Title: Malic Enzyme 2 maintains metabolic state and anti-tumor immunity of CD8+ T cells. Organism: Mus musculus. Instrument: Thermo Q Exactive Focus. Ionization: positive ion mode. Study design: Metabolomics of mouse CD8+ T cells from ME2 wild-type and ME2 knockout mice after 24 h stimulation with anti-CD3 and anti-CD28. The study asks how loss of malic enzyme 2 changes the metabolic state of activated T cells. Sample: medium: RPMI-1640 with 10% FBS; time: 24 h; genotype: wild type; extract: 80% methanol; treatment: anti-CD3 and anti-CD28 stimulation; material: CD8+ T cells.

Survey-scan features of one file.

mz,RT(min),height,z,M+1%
281.295,3.21,1.2e6,-,-
573.390,3.21,4.0e5,-,-
272.295,3.21,4.0e5,-,-
83.060,3.21,2.1e5,-,-
465.286,3.21,1.9e5,-,-
401.262,3.21,1.7e5,-,-
379.249,3.21,1.5e5,-,-
353.091,3.21,1.4e5,-,-
464.048,3.21,1.2e5,-,-
696.438,3.22,3.6e5,-,-
402.358,3.22,2.5e5,-,-
120.102,3.22,2.4e5,-,-
542.336,3.22,1.8e5,-,-
489.314,3.22,1.7e5,-,-
194.115,3.22,1.2e5,-,-
286.249,3.22,1.2e5,-,-
286.310,3.24,7.5e5,1,22
309.326,3.24,6.5e5,1,19
652.412,3.24,5.2e5,1,31
475.271,3.24,3.8e5,-,-
399.246,3.24,3.0e5,-,-
695.426,3.24,2.7e5,-,-
740.465,3.24,2.7e5,-,-
443.272,3.24,2.7e5,-,-
200.176,3.24,2.6e5,-,-
780.459,3.24,2.4e5,-,-
557.012,3.24,2.3e5,-,-
129.102,3.24,1.8e5,-,-
423.275,3.24,1.7e5,-,-
824.486,3.24,1.6e5,-,-
784.491,3.24,1.3e5,-,-
285.290,3.24,1.3e5,-,-
435.316,3.24,1.2e5,-,-
214.253,3.25,1.1e6,1,15
564.359,3.25,7.6e5,1,28
716.436,3.25,6.6e5,2,96
608.386,3.25,6.2e5,1,34
760.462,3.25,5.0e5,2,65
430.404,3.25,4.8e5,1,31
444.380,3.25,4.7e5,-,-
